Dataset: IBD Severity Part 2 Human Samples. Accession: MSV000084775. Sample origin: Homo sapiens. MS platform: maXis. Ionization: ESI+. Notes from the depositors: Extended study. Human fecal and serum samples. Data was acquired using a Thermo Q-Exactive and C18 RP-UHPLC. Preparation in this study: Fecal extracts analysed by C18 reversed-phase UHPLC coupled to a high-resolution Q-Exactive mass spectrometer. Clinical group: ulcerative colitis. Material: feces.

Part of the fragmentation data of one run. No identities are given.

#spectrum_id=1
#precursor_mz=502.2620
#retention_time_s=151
m/z (Th)	Abund
70.0662	14
86.0968	100
87.0565	6
87.1016	5
116.0711	72
121.0373	4
127.0491	6
141.1006	6
145.0618	16
169.1340	5
171.0809	6
172.0773	5
173.0569	23
197.1260	5
199.1084	8
215.1380	22
217.1178	32
229.0827	7
229.1540	7
230.1645	5
230.9180	5
240.1347	9
241.1208	4
246.1074	7
255.0989	6
258.1443	30
259.1498	8
268.1292	7
272.1562	11
286.1400	13
306.1447	6
306.2973	5
306.9338	5
315.1629	5
359.1877	8
369.1735	11
END

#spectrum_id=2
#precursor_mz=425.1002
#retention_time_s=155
m/z (Th)	Abund
72.0799	5
86.0972	6
87.1006	6
120.0824	6
128.1067	5
155.1169	10
191.0854	5
221.0722	8
222.0784	13
223.0895	6
239.0822	6
248.1060	5
250.0713	9
251.0822	6
254.0647	6
282.0675	18
299.1311	24
315.1225	8
333.1457	6
343.1190	30
344.1354	5
363.0901	7
407.0806	100
408.0801	13
425.0949	7
END

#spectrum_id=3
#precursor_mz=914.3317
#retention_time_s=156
m/z (Th)	Abund
87.0444	7
115.0742	4
127.0405	3
129.0553	6
143.0294	2
143.0709	5
161.0439	5
161.0838	4
163.0602	12
163.0851	3
185.0797	4
196.0541	3
273.0897	3
284.0742	2
286.0924	100
287.0960	12
288.0958	5
323.0951	6
328.1077	3
414.1535	4
432.1507	59
433.1512	9
495.5276	2
574.1844	5
644.0200	3
910.8527	3
END

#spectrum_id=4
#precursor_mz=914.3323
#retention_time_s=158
m/z (Th)	Abund
71.0508	3
87.0456	9
115.0377	3
129.0567	4
143.0347	4
143.0700	6
147.0639	7
161.0446	11
161.0826	15
163.0618	9
168.0609	3
171.0639	3
196.0616	8
204.0889	4
206.1064	2
226.9548	3
255.0888	5
279.1409	4
286.0930	100
287.0957	14
288.0956	3
307.1101	4
307.1448	4
323.1076	4
414.1446	3
432.1500	62
433.1562	13
592.1896	4
644.0106	3
747.3453	3
778.3239	3
END

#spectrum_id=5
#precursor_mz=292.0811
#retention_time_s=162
m/z (Th)	Abund
65.0396	21
67.0424	9
80.0492	9
84.0802	11
86.0965	4
92.0491	25
93.0340	35
94.0350	7
94.0530	53
95.0593	19
106.0658	8
108.0446	52
120.0809	15
123.0454	4
134.0600	100
135.0618	18
156.0097	12
157.0074	10
157.0746	5
167.0600	14
168.0654	5
183.0795	23
184.0863	54
185.0681	19
185.0904	11
186.0741	6
198.0247	22
202.1162	4
226.0972	59
227.1004	9
END

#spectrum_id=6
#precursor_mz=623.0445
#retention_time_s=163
m/z (Th)	Abund
289.9444	6
291.9404	5
331.9540	9
351.9590	8
393.9702	12
413.9771	15
415.9732	17
455.9867	18
457.9853	9
475.9933	19
477.9899	39
540.0058	100
541.0065	9
558.0194	33
END

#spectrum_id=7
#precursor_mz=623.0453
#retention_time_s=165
m/z (Th)	Abund
289.9445	7
331.9539	12
351.9617	8
353.9571	4
393.9716	16
395.9637	5
413.9759	10
415.9740	13
455.9878	17
457.9861	5
475.9930	19
477.9881	40
540.0065	100
541.0083	13
558.0174	29
END

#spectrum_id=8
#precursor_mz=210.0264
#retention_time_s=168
m/z (Th)	Abund
77.0390	2
84.9569	6
92.0491	2
94.9959	4
104.0512	4
106.9953	10
108.0445	3
109.0100	8
110.0085	3
121.0086	4
132.9971	3
134.0081	2
136.0216	42
137.0283	2
140.9595	2
148.0218	100
149.0236	9
150.0177	3
164.0168	25
165.0228	3
176.9810	3
192.0106	15
193.0135	2
END

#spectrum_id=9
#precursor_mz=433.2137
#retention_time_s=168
m/z (Th)	Abund
86.0977	45
116.0691	36
120.0805	100
158.0979	25
159.0929	25
159.1127	41
END

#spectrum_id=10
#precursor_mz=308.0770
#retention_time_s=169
m/z (Th)	Abund
65.0405	9
81.0479	3
82.0289	4
82.0525	38
83.0575	6
92.0498	7
93.0336	5
93.0596	9
94.0631	9
108.0440	38
109.0419	9
110.0479	100
110.0743	3
110.1065	3
111.0505	5
134.0605	57
135.0643	7
136.0746	7
140.0160	6
144.0351	3
146.0202	5
162.0658	4
173.0637	3
183.0555	3
191.0860	3
198.0218	16
199.0253	3
199.0741	9
200.0149	3
200.0834	48
201.0648	9
202.0624	4
216.1148	4
242.0923	40
243.0954	10
244.1068	3
END

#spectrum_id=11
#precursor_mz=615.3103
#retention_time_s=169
m/z (Th)	Abund
70.0653	5
102.0534	9
145.0610	6
173.0570	8
183.1171	4
213.0864	4
215.1394	100
216.1421	17
257.0937	4
274.1025	16
292.1330	3
302.0988	44
303.0972	7
311.0013	3
314.2120	4
337.1520	3
373.1722	8
383.1503	5
401.1693	10
402.1681	4
510.7299	3
517.1954	3
575.2933	3
613.3416	4
615.3052	4
END

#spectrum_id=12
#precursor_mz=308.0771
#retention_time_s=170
m/z (Th)	Abund
65.0388	13
79.0396	2
80.0487	3
81.0457	9
82.0525	35
84.0462	4
84.9577	2
86.0953	3
92.0502	7
93.0330	8
94.0654	9
106.0660	4
108.0447	26
108.0671	3
109.0378	4
110.0475	100
111.0509	14
124.0396	3
134.0603	39
136.0776	9
140.0170	3
145.0630	5
156.0111	9
162.0640	4
172.0397	3
172.0642	2
173.0002	3
183.0518	2
198.0216	15
199.0732	9
200.0193	4
200.0828	33
201.0617	5
201.0874	5
242.0932	45
243.0959	7
END
